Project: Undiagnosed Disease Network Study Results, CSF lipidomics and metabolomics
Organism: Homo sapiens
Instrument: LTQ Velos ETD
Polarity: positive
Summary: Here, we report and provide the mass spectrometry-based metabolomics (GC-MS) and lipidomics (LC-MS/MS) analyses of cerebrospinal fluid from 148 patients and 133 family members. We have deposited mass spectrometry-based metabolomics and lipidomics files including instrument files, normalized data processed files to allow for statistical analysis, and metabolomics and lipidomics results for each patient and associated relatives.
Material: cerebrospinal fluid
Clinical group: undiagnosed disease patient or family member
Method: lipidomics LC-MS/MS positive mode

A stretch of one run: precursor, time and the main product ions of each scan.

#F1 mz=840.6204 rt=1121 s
MZ = 118.963, 124.879, 131.003, 146.982, 194.018, 224.057, 275.187, 282.101, 285.018, 356.260, 421.465, 480.296, 480.555, 538.569, 556.583, 572.464, 663.325, 696.452, 716.872, 718.525, 754.545, 781.523
norm. int. = 37, 37, 47, 74, 42, 43, 40, 41, 51, 39, 41, 55, 42, 75, 54, 73, 39, 83, 39, 73, 36, 100

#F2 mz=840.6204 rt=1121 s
MZ = 526.227, 556.603, 655.479, 688.302, 718.558, 755.413, 761.593, 781.307, 782.451, 804.506, 805.525, 808.880, 822.506
norm. int. = 4, 5, 60, 8, 9, 51, 4, 46, 100, 6, 9, 6, 7

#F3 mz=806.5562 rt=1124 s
MZ = 146.982, 147.985, 184.073, 313.273, 314.277, 490.240, 600.507, 601.510, 621.486, 622.489, 623.491, 746.481, 747.485
norm. int. = 72, 5, 5, 7, 6, 5, 16, 11, 19, 100, 68, 16, 14

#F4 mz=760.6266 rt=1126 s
MZ = 146.982, 184.073, 185.077, 577.562, 701.555
norm. int. = 11, 24, 5, 100, 42

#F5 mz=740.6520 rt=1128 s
MZ = 183.986, 184.988, 185.974, 722.505
norm. int. = 100, 27, 12, 22

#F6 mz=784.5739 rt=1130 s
MZ = 183.964, 184.951, 185.960
norm. int. = 100, 24, 9

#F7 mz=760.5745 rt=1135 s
MZ = 184.073, 185.077, 186.077, 577.562, 701.556
norm. int. = 100, 23, 9, 13, 6

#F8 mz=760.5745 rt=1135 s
MZ = 183.983, 184.958, 185.959, 701.452
norm. int. = 100, 24, 6, 63

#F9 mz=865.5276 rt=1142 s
MZ = 146.982, 575.503, 597.484, 721.476, 780.550
norm. int. = 56, 32, 100, 68, 45

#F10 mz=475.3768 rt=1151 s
MZ = 85.087, 99.078, 148.953, 155.054, 303.094, 321.169, 419.174, 457.340
norm. int. = 6, 6, 100, 23, 60, 56, 10, 4

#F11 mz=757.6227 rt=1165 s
MZ = 184.035, 185.032, 186.032, 187.093
norm. int. = 100, 47, 61, 11

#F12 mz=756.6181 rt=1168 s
MZ = 184.073, 185.077, 186.077
norm. int. = 100, 35, 27

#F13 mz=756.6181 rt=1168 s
MZ = 184.024, 185.018, 186.012, 187.104
norm. int. = 100, 36, 25, 4

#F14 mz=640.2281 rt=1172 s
MZ = 237.047, 311.096, 371.059, 385.097
norm. int. = 100, 16, 14, 7

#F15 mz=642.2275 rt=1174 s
MZ = 237.079, 238.080, 239.076, 311.098
norm. int. = 100, 32, 41, 4

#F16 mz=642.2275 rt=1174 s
MZ = 207.138, 237.046, 238.070, 239.051, 311.098, 313.112, 371.087, 373.051, 387.181
norm. int. = 5, 100, 32, 46, 12, 10, 9, 15, 4

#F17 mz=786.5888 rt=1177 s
MZ = 184.073, 185.077, 186.077, 367.194
norm. int. = 100, 23, 9, 11

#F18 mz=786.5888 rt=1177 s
MZ = 184.025, 185.048, 186.021, 367.196, 743.394
norm. int. = 100, 25, 7, 7, 19

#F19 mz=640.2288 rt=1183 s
MZ = 236.987, 311.048, 371.035, 385.018, 459.064, 623.382
norm. int. = 100, 16, 16, 6, 4, 8

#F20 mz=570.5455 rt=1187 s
MZ = 123.034, 135.078, 137.028, 149.103, 207.211, 225.158, 272.270, 328.326, 496.464, 553.456
norm. int. = 6, 11, 6, 5, 4, 51, 100, 18, 17, 6

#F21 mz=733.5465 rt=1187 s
MZ = 120.966, 145.998, 164.008, 401.206, 448.281, 570.547, 592.528, 610.539, 690.505, 733.549
norm. int. = 49, 5, 94, 4, 9, 97, 100, 4, 27, 7

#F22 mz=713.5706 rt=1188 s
MZ = 570.568, 571.590, 572.541
norm. int. = 11, 22, 100

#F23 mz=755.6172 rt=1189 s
MZ = 184.073, 185.077, 186.078
norm. int. = 100, 24, 9

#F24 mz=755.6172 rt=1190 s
MZ = 183.972, 184.935, 186.026, 513.220
norm. int. = 100, 24, 8, 13

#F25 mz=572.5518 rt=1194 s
MZ = 123.003, 134.999, 135.983, 137.082, 148.976, 151.082, 225.102, 226.085, 254.209, 255.195, 256.263, 272.197, 273.217, 274.225, 328.297, 329.268, 330.281, 497.460, 498.515, 554.181, 555.351, 563.519
norm. int. = 9, 11, 7, 7, 7, 6, 46, 37, 20, 19, 7, 77, 100, 19, 15, 20, 6, 20, 6, 12, 7, 11

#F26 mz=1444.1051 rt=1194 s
MZ = 120.966, 164.008, 448.277, 570.546, 592.528, 690.504, 733.546
norm. int. = 33, 89, 6, 74, 100, 62, 52

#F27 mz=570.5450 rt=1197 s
MZ = 122.977, 134.992, 137.058, 149.104, 153.104, 207.207, 225.151, 226.238, 254.230, 271.341, 272.255, 273.305, 328.293, 371.240, 496.465, 553.385
norm. int. = 8, 9, 5, 6, 4, 4, 43, 5, 22, 5, 100, 6, 17, 4, 18, 11

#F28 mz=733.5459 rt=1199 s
MZ = 120.966, 145.998, 164.008, 184.073, 448.281, 570.547, 592.529, 690.506, 733.551
norm. int. = 51, 4, 96, 8, 9, 98, 100, 27, 7

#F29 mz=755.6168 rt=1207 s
MZ = 184.073, 185.077, 186.077
norm. int. = 100, 24, 10

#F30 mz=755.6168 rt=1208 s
MZ = 183.986, 184.984, 185.985, 513.309, 614.518
norm. int. = 100, 26, 8, 5, 8

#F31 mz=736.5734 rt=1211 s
MZ = 184.073, 185.077, 186.077
norm. int. = 100, 25, 10

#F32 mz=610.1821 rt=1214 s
MZ = 147.065, 149.045, 221.084, 239.095, 266.999, 281.051, 285.009, 299.061, 355.069, 400.984, 415.036, 418.994
norm. int. = 5, 14, 30, 8, 12, 19, 19, 13, 100, 16, 11, 4

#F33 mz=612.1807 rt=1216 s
MZ = 147.065, 149.045, 221.084, 222.085, 223.081, 239.095, 266.998, 268.995, 281.051, 282.051, 283.048, 285.009, 286.010, 287.006, 299.061, 301.059, 355.069, 356.070, 357.067, 400.983, 402.982, 417.034
norm. int. = 8, 23, 36, 10, 16, 10, 10, 9, 18, 9, 14, 19, 7, 14, 13, 9, 69, 44, 100, 7, 19, 14

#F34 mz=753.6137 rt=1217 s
MZ = 184.073, 570.521, 694.514
norm. int. = 100, 31, 15

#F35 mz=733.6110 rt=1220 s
MZ = 184.073, 185.077, 186.077
norm. int. = 100, 27, 11

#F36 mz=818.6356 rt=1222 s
MZ = 184.075, 478.336, 677.435, 753.621, 759.137, 760.517, 782.649
norm. int. = 8, 4, 6, 6, 16, 100, 9

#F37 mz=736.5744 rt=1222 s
MZ = 184.073, 185.077, 186.077
norm. int. = 100, 25, 11

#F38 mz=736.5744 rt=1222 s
MZ = 184.055, 185.034, 186.059
norm. int. = 100, 26, 10

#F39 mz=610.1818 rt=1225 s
MZ = 147.066, 149.045, 221.084, 239.095, 266.999, 281.051, 285.009, 299.061, 326.965, 344.976, 355.069, 400.984, 415.036, 418.996
norm. int. = 7, 22, 43, 11, 21, 30, 38, 17, 5, 5, 100, 22, 9, 6

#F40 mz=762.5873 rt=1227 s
MZ = 183.990, 184.962, 185.986
norm. int. = 100, 32, 12

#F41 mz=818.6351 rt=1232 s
MZ = 184.001, 504.249, 633.432, 676.179, 677.485, 758.407, 759.457, 760.523, 775.533, 782.666, 789.633, 800.507, 801.449
norm. int. = 7, 13, 7, 5, 35, 4, 9, 100, 11, 8, 5, 5, 7

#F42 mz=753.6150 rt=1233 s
MZ = 183.961, 570.446, 612.459, 694.405
norm. int. = 81, 4, 17, 100

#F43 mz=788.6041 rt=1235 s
MZ = 183.996, 185.017, 186.015, 729.537
norm. int. = 100, 21, 5, 15

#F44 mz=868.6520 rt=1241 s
MZ = 126.011, 146.982, 184.076, 274.821, 335.828, 352.860, 449.005, 504.344, 506.356, 526.335, 578.520, 599.499, 600.503, 603.549, 625.519, 694.565, 724.496, 749.498, 755.393, 783.572, 787.577, 808.572
norm. int. = 7, 100, 8, 7, 8, 7, 6, 27, 11, 22, 33, 11, 64, 15, 16, 7, 65, 19, 8, 50, 9, 13

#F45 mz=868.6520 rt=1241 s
MZ = 504.264, 526.285, 782.572, 783.482, 808.432, 809.468, 810.491, 832.533, 833.483
norm. int. = 6, 5, 4, 100, 28, 13, 27, 4, 4

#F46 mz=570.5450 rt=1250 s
MZ = 123.025, 135.056, 137.083, 148.994, 163.158, 207.150, 225.143, 254.243, 271.279, 272.252, 328.268, 371.193, 496.415, 552.449, 553.408, 554.299
norm. int. = 6, 7, 6, 5, 5, 5, 41, 23, 6, 100, 14, 12, 11, 9, 38, 27

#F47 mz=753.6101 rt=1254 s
MZ = 183.949, 694.402
norm. int. = 100, 17

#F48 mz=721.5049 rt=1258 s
MZ = 184.073, 185.077, 264.267
norm. int. = 100, 13, 8

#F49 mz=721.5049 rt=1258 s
MZ = 183.992, 185.140, 264.251, 278.205, 447.388, 537.485, 538.415, 575.493, 591.331, 596.470, 597.485, 619.265, 661.461, 662.552, 663.440, 679.192, 685.520, 694.651, 702.614, 703.540, 704.590
norm. int. = 79, 7, 6, 5, 4, 18, 17, 5, 5, 7, 7, 5, 100, 83, 4, 4, 8, 8, 9, 17, 4

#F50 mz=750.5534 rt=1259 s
MZ = 364.232, 387.280, 496.293, 603.530, 607.339, 609.589, 625.515, 626.523, 627.556, 663.435, 664.481, 718.564, 732.620
norm. int. = 39, 13, 20, 4, 6, 4, 48, 100, 8, 48, 6, 9, 10

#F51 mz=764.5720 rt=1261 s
MZ = 184.092, 343.159, 344.158, 459.251, 460.159, 479.298, 480.252, 498.212, 623.501, 663.664, 688.602, 704.867, 705.635, 706.730, 712.938, 720.044, 728.719, 729.752, 745.955, 746.783, 747.624, 754.096
norm. int. = 30, 31, 15, 48, 19, 36, 27, 20, 100, 14, 23, 14, 16, 12, 12, 12, 17, 19, 72, 65, 31, 16

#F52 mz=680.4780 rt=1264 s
MZ = 263.030, 398.467, 551.400, 563.351, 568.431, 596.199, 608.292, 623.196, 624.518, 625.353, 627.210, 645.412, 647.714, 650.086, 662.385, 663.331, 664.163
norm. int. = 6, 10, 7, 4, 6, 5, 9, 6, 44, 7, 6, 8, 4, 7, 100, 84, 10

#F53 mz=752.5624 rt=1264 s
MZ = 125.000, 184.073, 198.088, 266.285, 363.289, 364.260, 389.304, 654.212
norm. int. = 4, 100, 6, 7, 19, 12, 55, 4

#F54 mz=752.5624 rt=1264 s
MZ = 184.031, 266.256, 363.310, 364.270, 389.292, 390.258, 611.541, 664.501, 665.475, 734.671
norm. int. = 19, 5, 16, 100, 53, 39, 56, 6, 11, 16

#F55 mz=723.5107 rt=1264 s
MZ = 341.233, 577.388, 599.520, 607.152, 608.327, 625.592, 663.465, 664.439, 665.373, 680.650, 704.457, 705.505, 706.472
norm. int. = 4, 5, 25, 5, 8, 4, 57, 100, 4, 5, 11, 19, 24

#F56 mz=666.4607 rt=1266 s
MZ = 440.206, 441.209, 442.212, 496.268, 497.272, 498.274, 552.332, 553.335, 554.337, 609.397, 610.400, 666.464
norm. int. = 7, 13, 9, 31, 93, 93, 14, 61, 100, 9, 41, 5

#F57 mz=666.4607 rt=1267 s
MZ = 553.292, 554.265, 609.458, 610.319
norm. int. = 9, 13, 37, 100

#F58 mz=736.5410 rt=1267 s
MZ = 184.073, 185.077, 186.078, 250.252, 262.253, 280.263
norm. int. = 48, 14, 6, 12, 100, 9

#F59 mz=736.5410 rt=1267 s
MZ = 184.061, 185.136, 262.230, 544.552, 556.488, 558.631, 574.527, 663.490, 700.687, 701.581, 718.560, 719.474
norm. int. = 18, 5, 66, 5, 100, 17, 41, 28, 8, 18, 12, 19

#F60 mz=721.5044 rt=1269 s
MZ = 184.053, 185.066, 186.115, 241.267, 283.300, 284.241, 413.285, 463.178, 467.192, 481.360, 483.481, 537.098, 566.531, 587.844, 595.479, 636.493, 661.368, 665.349, 685.452, 703.021, 704.592, 709.268
norm. int. = 100, 43, 35, 12, 17, 19, 24, 20, 13, 14, 22, 25, 18, 14, 15, 23, 17, 14, 24, 30, 30, 43

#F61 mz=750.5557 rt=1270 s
MZ = 183.990, 390.295, 419.673, 451.956, 520.558, 533.497, 607.534, 626.441, 644.441, 647.682, 663.340, 665.069, 721.996, 732.730, 742.132
norm. int. = 64, 6, 7, 6, 5, 5, 7, 27, 5, 5, 100, 4, 7, 13, 8

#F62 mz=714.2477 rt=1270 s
MZ = 206.985, 237.005, 311.025, 355.083, 371.006, 385.022, 444.988, 459.047
norm. int. = 6, 100, 17, 7, 12, 6, 6, 5

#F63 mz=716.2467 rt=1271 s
MZ = 237.079, 238.079, 239.076, 311.098
norm. int. = 100, 29, 34, 4
